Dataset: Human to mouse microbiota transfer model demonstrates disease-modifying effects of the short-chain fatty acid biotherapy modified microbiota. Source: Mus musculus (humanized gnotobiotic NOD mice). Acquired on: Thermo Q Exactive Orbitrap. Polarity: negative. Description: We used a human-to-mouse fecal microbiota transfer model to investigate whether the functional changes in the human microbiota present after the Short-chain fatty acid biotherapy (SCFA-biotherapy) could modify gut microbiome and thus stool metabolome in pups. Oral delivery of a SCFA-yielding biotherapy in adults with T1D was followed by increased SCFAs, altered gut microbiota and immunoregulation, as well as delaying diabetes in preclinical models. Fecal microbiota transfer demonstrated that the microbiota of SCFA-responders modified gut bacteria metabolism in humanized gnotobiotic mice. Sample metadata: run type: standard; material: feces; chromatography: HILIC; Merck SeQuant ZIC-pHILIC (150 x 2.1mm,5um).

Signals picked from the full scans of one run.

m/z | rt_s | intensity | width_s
397.2256 | 195 | 4.3e5 | 23
224.0278 | 195 | 4.1e5 | 48
388.1162 | 195 | 2.8e5 | 16
385.1176 | 196 | 4.7e6 | 25
325.1840 | 196 | 1.1e6 | 24
315.0755 | 196 | 9.7e5 | 31
339.1995 | 196 | 7.0e5 | 24
337.2052 | 196 | 3.4e5 | 27
91.0220 | 196 | 3.3e5 | 24
873.5735 | 196 | 2.5e5 | 23
311.2954 | 197 | 5.9e5 | 24
313.0783 | 198 | 5.6e6 | 31
297.0470 | 198 | 2.6e6 | 32
311.1682 | 198 | 1.2e6 | 20
299.0444 | 198 | 4.0e5 | 25
386.1182 | 199 | 1.6e6 | 24
266.1511 | 199 | 9.7e5 | 21
387.1160 | 199 | 9.2e5 | 24
353.1999 | 199 | 8.6e5 | 22
166.0396 | 199 | 5.5e5 | 30
371.0657 | 199 | 4.8e5 | 29
717.4826 | 199 | 2.4e5 | 15
250.1446 | 200 | 1.2e6 | 26
285.2705 | 200 | 8.2e5 | 28
303.1044 | 200 | 3.1e5 | 16
310.1768 | 200 | 3.0e5 | 16
255.1807 | 200 | 2.4e5 | 6
311.0617 | 200 | 2.3e5 | 9
94.9805 | 201 | 1.2e6 | 67
167.0375 | 201 | 3.5e5 | 32
267.1427 | 201 | 3.2e5 | 16
389.0758 | 201 | 2.5e5 | 20
283.2640 | 202 | 3.9e7 | 27
311.0990 | 202 | 2.9e7 | 28
265.1476 | 202 | 7.1e6 | 18
281.2486 | 202 | 6.2e6 | 27
309.1737 | 202 | 1.4e6 | 23
171.1025 | 202 | 6.3e5 | 24
297.1529 | 202 | 4.1e5 | 20
187.0974 | 202 | 3.1e5 | 18
267.2326 | 202 | 2.3e5 | 21
279.2328 | 203 | 9.7e6 | 23
314.0789 | 203 | 1.5e6 | 33
255.2606 | 203 | 3.4e5 | 16
336.3270 | 204 | 1.4e6 | 27
277.2171 | 204 | 9.9e5 | 20
251.1480 | 204 | 2.6e5 | 14
255.2327 | 205 | 5.5e7 | 24
269.2483 | 205 | 9.1e5 | 25
312.1718 | 206 | 2.6e5 | 20
311.2226 | 207 | 2.6e5 | 25
280.2362 | 208 | 1.9e6 | 24
241.2172 | 208 | 1.3e6 | 19
106.0409 | 208 | 9.6e5 | 9
271.1354 | 208 | 5.5e5 | 12
255.2046 | 208 | 4.0e5 | 21
283.2311 | 208 | 3.6e5 | 26
315.0574 | 208 | 2.5e5 | 30
253.2173 | 209 | 9.8e5 | 20
228.2047 | 209 | 7.0e5 | 17
299.2590 | 210 | 2.4e5 | 20
279.1235 | 211 | 3.4e5 | 35
269.2120 | 211 | 3.4e5 | 17
227.2014 | 211 | 4.0e6 | 21
239.1288 | 211 | 8.1e5 | 12
297.2436 | 211 | 6.2e5 | 20
295.2275 | 211 | 5.4e5 | 24
323.2228 | 211 | 2.4e5 | 18
356.1709 | 212 | 2.6e5 | 13
294.1792 | 213 | 1.6e6 | 17
94.9804 | 213 | 1.2e6 | 15
221.1545 | 214 | 1.1e6 | 22
236.0951 | 214 | 6.2e5 | 11
206.1629 | 214 | 4.9e5 | 39
225.1857 | 214 | 2.6e5 | 16
213.1859 | 215 | 8.0e5 | 15
299.2013 | 215 | 5.9e5 | 20
480.2781 | 215 | 2.5e5 | 21
199.1702 | 216 | 1.7e7 | 16
293.1759 | 216 | 8.9e6 | 17
482.2941 | 216 | 8.7e6 | 27
219.1752 | 216 | 1.8e6 | 45
236.1058 | 216 | 8.6e5 | 16
141.1284 | 216 | 5.0e5 | 12
233.1545 | 216 | 5.0e5 | 29
303.2333 | 216 | 3.5e5 | 25
91.0219 | 216 | 2.7e5 | 22
239.0595 | 217 | 1.0e7 | 42
271.2276 | 217 | 2.4e5 | 23
225.0248 | 218 | 3.2e5 | 17
106.0409 | 219 | 2.8e6 | 4
223.0281 | 219 | 2.5e6 | 51
167.0199 | 219 | 9.6e5 | 22
301.2172 | 219 | 7.6e5 | 26
220.1464 | 219 | 6.0e5 | 22
145.0512 | 219 | 5.1e5 | 4
109.0406 | 219 | 3.9e5 | 5
213.1129 | 219 | 3.4e5 | 12
413.1965 | 220 | 5.1e5 | 32
235.1702 | 221 | 5.4e5 | 39
205.1595 | 222 | 3.0e6 | 42
240.0593 | 222 | 1.8e6 | 41
106.0409 | 222 | 1.8e6 | 4
241.0558 | 222 | 9.7e5 | 42
496.2730 | 222 | 5.1e5 | 20
109.0405 | 222 | 4.2e5 | 4
107.0361 | 222 | 4.0e5 | 5
171.1389 | 223 | 4.8e6 | 18
185.1545 | 223 | 1.4e6 | 18
211.1338 | 224 | 6.3e5 | 22
125.0970 | 224 | 4.3e5 | 19
99.0814 | 225 | 1.0e6 | 26
488.3084 | 228 | 4.1e5 | 64
542.2528 | 229 | 3.9e5 | 29
299.0262 | 229 | 3.0e5 | 27
253.1443 | 230 | 6.7e5 | 14
498.2127 | 230 | 4.1e5 | 19
626.2347 | 230 | 3.2e5 | 33
157.1232 | 231 | 5.1e7 | 13
250.1117 | 231 | 8.1e5 | 12
215.1286 | 231 | 2.6e5 | 13
487.3052 | 232 | 1.3e6 | 71
498.2888 | 233 | 5.1e7 | 24
331.1077 | 233 | 6.1e5 | 48
169.1232 | 233 | 3.7e5 | 44
157.1452 | 233 | 3.4e5 | 9
157.0981 | 233 | 2.5e5 | 6
520.2707 | 233 | 1.7e6 | 27
94.9805 | 233 | 1.4e6 | 17
157.1124 | 233 | 3.4e5 | 9
604.2537 | 233 | 3.1e5 | 27
155.1075 | 234 | 5.3e5 | 15
997.5833 | 234 | 2.4e5 | 18
218.0821 | 235 | 6.1e5 | 17
498.3487 | 235 | 3.0e5 | 22
713.4736 | 236 | 5.1e5 | 43
226.1809 | 236 | 4.8e5 | 22
231.1234 | 236 | 2.8e5 | 17
521.2740 | 237 | 5.3e5 | 26
489.3028 | 237 | 5.3e5 | 68
163.1127 | 237 | 5.1e5 | 23
177.0919 | 237 | 4.4e5 | 16
740.4945 | 238 | 8.2e5 | 59
166.0394 | 241 | 1.0e6 | 14
167.0376 | 241 | 7.0e5 | 15
179.0712 | 241 | 6.2e5 | 15
165.0407 | 242 | 1.1e7 | 16
149.0093 | 242 | 1.3e6 | 15
148.9524 | 242 | 2.8e5 | 9
143.1076 | 243 | 9.5e6 | 14
181.0868 | 244 | 4.1e6 | 15
188.0715 | 244 | 1.9e6 | 17
141.0920 | 248 | 2.8e5 | 20
185.1182 | 248 | 2.4e5 | 21
197.1181 | 250 | 5.3e5 | 15
242.1761 | 256 | 1.9e6 | 15
391.2850 | 260 | 5.9e5 | 25
129.0920 | 265 | 3.2e6 | 16
391.1297 | 265 | 3.1e5 | 33
106.0409 | 266 | 7.6e5 | 4
167.1076 | 269 | 3.0e5 | 52
121.0294 | 279 | 1.6e7 | 12
171.1025 | 280 | 1.6e6 | 39
294.9034 | 280 | 5.5e5 | 46
151.0399 | 281 | 4.4e6 | 12
334.8960 | 281 | 6.2e5 | 39
312.9142 | 281 | 2.8e5 | 43
400.8674 | 282 | 4.9e5 | 35
167.0712 | 283 | 2.4e5 | 16
106.0409 | 287 | 1.1e6 | 4
107.0362 | 287 | 2.4e5 | 6
91.0551 | 293 | 5.0e5 | 9
535.2889 | 293 | 3.8e5 | 14
94.9805 | 294 | 1.7e6 | 71
553.2366 | 296 | 3.2e5 | 11
407.3238 | 296 | 2.5e5 | 9
713.4727 | 296 | 2.3e5 | 12
469.2545 | 296 | 2.3e5 | 11
429.2615 | 297 | 1.2e6 | 12
315.0983 | 297 | 6.3e5 | 13
815.5675 | 297 | 3.7e5 | 7
513.2446 | 297 | 2.9e5 | 10
407.2796 | 298 | 3.5e7 | 10
129.0556 | 298 | 5.8e6 | 7
189.0766 | 298 | 5.0e6 | 7
99.0086 | 298 | 2.3e6 | 6
491.2625 | 298 | 6.6e5 | 10
214.1448 | 298 | 4.0e5 | 6
207.0119 | 298 | 3.6e5 | 8
273.1035 | 298 | 3.0e5 | 14
327.0772 | 298 | 2.3e5 | 10
163.0399 | 299 | 3.9e7 | 6
115.0763 | 299 | 1.8e7 | 6
91.0551 | 299 | 2.3e6 | 6
182.0457 | 299 | 2.2e6 | 7
106.0409 | 299 | 1.0e6 | 5
202.0508 | 299 | 8.4e5 | 27
109.0406 | 299 | 7.6e5 | 4
107.0361 | 299 | 7.2e5 | 6
237.1241 | 299 | 7.0e5 | 17
